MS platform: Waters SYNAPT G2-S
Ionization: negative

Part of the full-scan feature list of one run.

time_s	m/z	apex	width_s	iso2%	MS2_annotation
42	260.874	1.6e3	48	-
46	173.009	7.8e4	12	-
46	216.909	2.1e4	20	-
46	351.056	1.1e4	12	-
46	232.883	7.1e3	12	-
46	145.014	4.5e3	12	-
46	305.051	3.5e3	12	-
46	352.830	1.4e3	17	-
46	157.014	1.3e3	24	-
51	191.020	1.3e6	13	1	Citric acid, C6H8O7 [M-H]-
51	111.009	7.2e5	13	-
51	167.021	6.1e4	13	-
51	129.019	5.3e4	17	-
51	261.027	9.7e3	24	-
51	449.023	9.3e3	13	-
51	130.999	8.0e3	20	-
51	155.000	7.7e3	13	-
51	367.051	7.4e3	17	-
51	268.997	3.9e3	17	-
51	194.928	3.2e3	17	-
51	101.024	3.0e3	20	-
51	127.004	2.6e3	20	-
51	333.046	2.6e3	17	-
51	245.030	1.7e3	29	-
51	174.041	1.5e3	17	-
51	100.004	1.2e3	17	-
54	175.025	5.8e5	17	1	C6H7O6-
54	115.004	1.6e5	17	1
54	294.974	5.3e4	17	-
54	373.038	2.2e4	17	-
54	326.911	7.1e3	17	-
54	336.860	3.6e3	20	-
54	325.903	3.3e3	17	-
54	113.024	3.0e3	20	-
54	234.991	2.7e3	20	-
54	270.828	2.6e3	17	-
54	238.894	2.2e3	12	-
54	358.841	1.9e3	20	-
54	218.905	1.6e3	20	-
54	190.965	1.2e3	25	-
